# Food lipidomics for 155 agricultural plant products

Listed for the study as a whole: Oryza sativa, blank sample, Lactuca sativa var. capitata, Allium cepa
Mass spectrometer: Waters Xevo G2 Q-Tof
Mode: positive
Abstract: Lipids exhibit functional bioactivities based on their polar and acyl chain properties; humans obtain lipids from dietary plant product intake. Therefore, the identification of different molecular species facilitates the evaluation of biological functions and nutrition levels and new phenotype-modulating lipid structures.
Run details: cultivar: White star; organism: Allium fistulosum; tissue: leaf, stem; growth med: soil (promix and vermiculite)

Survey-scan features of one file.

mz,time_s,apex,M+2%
1026.8289,579,3.8e2,-
845.7450,579,3.7e2,-
717.4509,579,3.7e2,-
844.7850,579,8.8e2,-
845.8013,579,5.9e2,-
994.8727,579,5.8e2,-
630.5999,580,9.9e2,-
170.1280,580,8.0e2,-
928.8437,580,3.3e2,-
881.8214,580,2.8e2,-
613.5744,580,1.3e3,-
149.0236,580,1.3e3,-
1039.9970,580,8.4e2,-
1112.7634,580,6.1e2,-
864.7567,580,3.6e2,-
207.1582,580,3.1e2,-
861.8147,581,1.5e3,-
873.8236,581,4.5e2,-
747.6046,582,1.1e3,-
614.5870,582,5.8e2,-
873.5885,582,4.4e2,-
908.8514,582,3.8e2,-
537.4483,582,3.8e2,-
383.3729,582,3.5e2,-
914.8351,582,3.3e2,-
863.7633,583,8.4e2,-
1109.7487,583,4.3e2,-
999.6915,583,4.2e2,-
808.7909,583,4.1e2,-
1110.7648,584,7.5e2,-
631.6000,584,5.8e2,-
886.8578,584,5.2e2,-
714.5322,584,5.1e2,-
130.0517,584,3.7e2,-
1063.9153,584,8.0e2,-
747.6190,584,6.7e2,-
1111.7468,584,6.0e2,-
171.1498,584,4.3e2,-
887.8448,584,3.7e2,-
987.8579,584,3.4e2,-
864.7886,584,3.2e2,-
984.8754,585,1.7e3,-
170.1308,585,1.1e3,-
906.8544,585,4.3e2,-
118.0859,585,4.0e2,-
894.5473,585,3.2e2,-
948.7086,586,4.0e2,-
713.4910,586,4.0e2,-
1025.9389,586,3.3e2,-
1038.9994,586,1.1e3,-
638.6700,586,1.1e3,-
188.9569,586,9.3e2,-
756.7532,586,5.9e2,-
1222.0782,586,3.8e2,-
715.5249,586,3.4e2,-
199.1680,586,2.8e2,-
871.5773,587,1.7e3,-
188.9632,587,5.3e2,-
768.7428,587,4.7e2,-
537.4444,587,3.4e2,-
847.8181,587,3.3e2,-
1025.9132,587,3.2e2,-
946.8773,587,2.8e2,-
893.5515,587,5.8e2,-
691.5150,587,2.9e2,-
910.8244,587,3.5e2,-
392.2948,587,3.0e2,-
1259.3416,587,2.9e2,-
622.6539,587,6.6e2,-
639.7080,587,4.0e2,-
988.8343,587,3.8e2,-
933.8674,588,1.2e3,-
756.7685,588,6.2e2,-
846.8229,588,5.7e2,-
712.4891,588,3.9e2,-
170.1315,588,8.6e2,-
846.7827,588,5.5e2,-
908.8184,588,5.1e2,-
689.5036,588,4.5e2,-
906.8452,588,3.7e2,-
945.8814,588,3.3e2,-
639.6772,588,1.2e3,-
944.8654,588,8.4e2,-
972.8681,588,8.2e2,-
847.8074,588,6.0e2,-
688.4867,588,5.5e2,-
782.5886,588,4.4e2,-
716.5351,588,4.0e2,-
695.4689,588,2.9e2,-
871.8077,588,5.6e2,-
1061.8873,588,3.7e2,-
945.8425,588,3.1e2,-
710.4724,588,3.0e2,-
871.5627,589,1.0e3,-
679.7009,589,3.2e2,-
713.4885,589,3.1e2,-
872.5868,589,9.7e2,-
392.2869,589,4.5e2,-
338.3415,589,3.9e2,-
537.4358,589,3.0e2,-
639.6856,589,1.2e3,-
397.3823,590,1.7e3,-
974.9213,590,6.0e2,-
129.1038,590,5.4e2,-
893.5274,590,4.1e2,-
971.8785,590,1.4e3,-
871.8191,590,9.7e2,-
190.9591,590,7.6e2,-
188.9612,590,6.9e2,-
691.5044,590,3.6e2,-
792.8091,590,3.4e2,-
870.8116,591,1.0e3,-
171.1414,591,2.9e2,-
398.3857,591,6.3e2,-
1222.0563,591,4.6e2,-
975.9302,591,4.1e2,-
395.3700,591,3.9e2,-
714.5126,592,7.6e2,-
939.8724,592,6.9e2,-
712.4800,592,5.5e2,-
758.5689,592,3.3e2,-
782.5568,592,3.0e2,-
934.8677,593,7.3e2,-
928.8576,593,6.2e2,-
191.1815,593,5.3e2,-
859.6420,593,5.0e2,-
149.1326,593,3.3e2,-
163.1481,593,2.9e2,-
880.7437,595,1.0e3,-
914.8422,595,8.6e2,-
885.8289,595,7.6e2,-
1008.8979,595,7.5e2,-
716.5087,595,6.6e2,-
928.8692,595,6.4e2,-
859.9448,595,5.1e2,-
976.9102,595,5.0e2,-
712.5073,595,4.1e2,-
989.7105,595,3.8e2,-
147.9257,595,3.7e2,-
118.0901,595,3.2e2,-
930.8678,595,3.1e2,-
928.8196,595,2.9e2,-
974.8887,597,7.8e2,-
690.5217,597,4.2e2,-
782.5713,597,3.7e2,-
988.9060,597,3.5e2,-
946.8695,597,2.9e2,-
872.8302,598,1.4e3,-
689.4928,598,5.8e2,-
568.5802,599,1.5e3,-
884.8243,599,1.0e3,-
799.8085,599,7.2e2,-
552.5638,600,8.0e2,-
838.8291,600,7.7e2,-
837.8091,600,6.5e2,-
837.8472,600,3.0e2,-
690.7092,600,2.8e2,-
837.8279,601,5.1e2,-
960.8728,601,5.0e2,-
203.1796,601,2.9e2,-
912.8682,602,7.7e2,-
536.4431,602,6.0e2,-
170.1294,602,1.2e3,-
959.8846,602,1.5e3,-
1000.9302,602,5.1e2,-
392.2828,602,4.6e2,-
1148.8747,602,4.1e2,-
885.7939,602,4.0e2,-
575.4993,602,3.4e2,-
777.7971,603,5.3e2,-
1061.0002,603,4.7e2,-
1061.0307,603,4.1e2,-
996.9107,603,4.0e2,-
987.9179,603,4.8e2,-
427.3803,603,4.6e2,-
888.6647,603,4.2e2,-
279.1573,603,3.4e2,-
872.5819,603,1.0e3,-
1026.9493,603,6.6e2,-
1463.1733,603,3.1e2,-
1025.9372,604,6.3e2,-
690.5148,604,5.6e2,-
886.8129,604,3.7e2,-
693.4492,604,3.1e2,-
241.2033,604,3.7e2,-
1147.8816,604,2.9e2,-
1059.0103,604,1.5e3,-
871.5703,604,1.0e3,-
1001.7000,604,6.6e2,-
952.8718,604,3.5e2,-
871.5880,604,1.2e3,-
1059.9996,604,1.1e3,-
999.9158,604,4.0e2,-
885.8451,604,3.2e2,-
712.4893,604,3.0e2,-
690.4987,605,5.3e2,-
999.7286,605,3.5e2,-
1025.9114,605,1.1e3,40
884.8219,605,1.0e3,-
1150.8866,605,4.1e2,-
714.5271,605,3.9e2,-
111.0923,605,4.6e2,-
713.4974,605,3.0e2,-
950.6933,605,5.7e2,-
1150.8590,605,4.2e2,-
1060.9829,606,4.5e2,-
885.8286,606,7.8e2,-
1058.9693,606,7.2e2,-
978.9285,606,5.1e2,-
861.8391,606,4.8e2,-
427.3809,606,3.6e2,-
938.8730,606,3.5e2,-
1017.9587,606,7.2e2,-
893.5488,606,4.0e2,-
712.4995,606,3.6e2,-
848.8241,606,3.5e2,-
871.5858,606,1.1e3,-
758.5673,606,6.3e2,-
241.2021,606,4.4e2,-
1149.8500,606,3.0e2,-
946.8735,607,9.8e2,-
987.8920,607,6.8e2,-
688.5070,607,5.5e2,-
797.7790,607,3.9e2,-
990.8694,607,3.4e2,-
167.0366,607,3.0e2,-
777.8036,607,6.3e2,-
338.3399,607,4.9e2,-
537.4384,607,2.9e2,-
688.4783,607,4.5e2,-
951.8752,607,4.4e2,-
986.8999,607,9.4e2,-
188.9575,607,8.8e2,-
1147.8592,607,3.0e2,-
950.8391,608,6.3e2,-
893.5350,608,6.0e2,28
392.2906,608,4.4e2,-
1149.8665,608,4.2e2,-
952.8561,608,4.2e2,-
873.8150,608,3.2e2,-
167.0337,608,4.5e2,-
898.8223,608,3.6e2,-
118.0862,608,4.4e2,-
695.4712,608,4.0e2,-
758.5535,608,3.5e2,-
858.7949,609,6.8e2,-
927.8685,609,4.3e2,-
241.7009,609,2.9e2,-
907.5412,609,2.8e2,-
391.2831,609,1.6e3,-
613.5598,610,5.1e2,-
712.4824,610,4.5e2,-
1059.0161,610,4.2e2,-
947.8990,610,3.2e2,-
872.8104,610,6.6e2,-
1017.9231,610,4.5e2,-
872.8258,610,9.8e2,-
888.8306,610,8.4e2,-
928.8731,611,9.6e2,-
927.8645,611,9.1e2,-
188.9611,611,5.7e2,-
878.8575,611,4.8e2,-
909.8619,611,3.8e2,-
927.7085,611,3.6e2,-
782.5707,611,3.5e2,-
537.4408,611,3.5e2,-
636.6587,611,3.5e2,-
841.7705,611,3.3e2,-
689.4989,611,2.9e2,-
838.8233,611,1.6e3,-
871.5764,611,1.1e3,-
928.6881,611,6.2e2,-
975.7117,611,4.9e2,-
860.8317,611,4.6e2,-
1039.7123,611,4.5e2,-
873.8142,611,3.6e2,-
190.9598,611,6.9e2,-
714.5062,611,6.2e2,-
758.5597,611,6.0e2,-
960.8966,611,5.2e2,-
946.9040,611,3.7e2,-
129.1007,611,3.3e2,-
427.3754,611,2.9e2,-
190.9564,611,1.0e3,-
991.8469,611,7.5e2,-
898.8477,611,6.1e2,75
619.6209,611,5.4e2,-
894.5590,611,3.9e2,-
620.6096,611,3.4e2,-
690.5077,612,7.7e2,-
934.8787,612,4.7e2,-
914.8593,612,3.5e2,-
241.2032,612,3.1e2,-
850.8496,612,2.9e2,-
188.9584,612,8.7e2,-
993.8654,612,4.7e2,-
207.1576,612,3.9e2,-
900.8189,612,3.5e2,-
636.6373,612,2.9e2,-
898.8217,612,6.1e2,-
536.4346,612,5.7e2,-
889.8476,612,5.0e2,-
169.1365,612,2.9e2,-
991.8579,612,1.2e3,-
977.7039,612,7.8e2,-
427.3822,612,4.7e2,-
636.6472,612,4.3e2,-
925.6846,612,3.7e2,-
872.5637,613,8.6e2,-
976.9104,613,5.2e2,-
209.0846,613,3.8e2,-
927.6754,613,3.3e2,-
1010.9090,613,1.3e3,-
976.7092,613,5.2e2,-
338.3444,613,4.6e2,-
199.1751,613,3.0e2,-
1012.9129,614,6.3e2,-
619.6135,614,6.2e2,-
129.1039,614,6.1e2,-
975.7099,614,4.1e2,-
915.8749,614,3.2e2,-
688.4805,614,6.6e2,-
877.8447,614,5.5e2,-
928.8882,614,4.3e2,-
913.8267,614,3.8e2,-
1576.3892,614,2.9e2,-
913.8590,614,4.1e2,-
953.8354,614,3.2e2,-
1574.3746,614,2.8e2,-
992.8482,614,7.2e2,-
928.8433,614,3.3e2,-
714.4987,615,1.2e3,-
1011.9210,615,1.1e3,-
976.8802,615,4.1e2,-
690.5206,615,5.6e2,-
858.8100,615,4.3e2,-
1041.7090,615,4.3e2,-
934.8910,615,3.5e2,-
784.5652,615,3.0e2,-
1250.0907,615,3.8e2,-
170.1293,615,1.1e3,-
912.8345,615,3.5e2,-
171.1510,615,3.2e2,-
858.9078,615,3.0e2,-
241.2069,616,5.3e2,-
972.8672,616,3.7e2,-
992.8880,616,3.3e2,-
1575.4384,616,2.8e2,-
871.5808,616,1.4e3,-
536.4276,616,6.5e2,-
894.5462,616,2.9e2,-
158.1539,616,3.0e2,-
667.7088,616,3.9e2,-
715.5023,616,3.3e2,-
147.9346,617,1.1e3,-
156.1173,617,4.7e2,-
887.8243,617,7.8e2,-
695.4697,617,3.2e2,-
1575.4202,617,2.9e2,-
893.5533,617,4.1e2,-
690.5112,618,6.4e2,-
1010.8937,618,6.3e2,-
1574.4407,618,3.2e2,-
207.1547,618,3.1e2,-
960.8824,618,9.7e2,-
1128.9091,618,4.2e2,-
537.4480,618,3.0e2,-
190.9614,618,7.4e2,-
872.5659,618,7.0e2,-
782.5697,618,5.2e2,-
691.5208,618,3.8e2,-
688.4957,619,5.8e2,-
536.4508,619,3.8e2,-
999.9269,619,3.7e2,-
934.8709,619,3.2e2,-
149.0242,619,1.5e3,-
712.4864,619,4.9e2,-
992.8517,619,4.6e2,-
892.5392,619,2.9e2,-
871.5695,619,1.5e3,-
1206.0536,619,4.0e2,-
649.6868,619,8.3e2,-
241.2044,619,5.2e2,-
934.8945,619,4.8e2,-
171.1462,619,3.6e2,-
998.8909,620,4.5e2,-
537.4394,620,2.8e2,-
1129.9112,620,4.0e2,-
1001.9279,620,3.2e2,-
167.0325,620,6.2e2,-
1128.8866,620,6.0e2,-
858.7990,620,4.9e2,-
207.1598,620,4.0e2,-
129.1048,620,3.7e2,-
279.1609,620,3.3e2,-
872.5693,621,6.1e2,-
680.7366,621,4.0e2,-
894.5562,621,3.3e2,-
129.1011,621,3.1e2,-
1015.7198,621,7.4e2,-
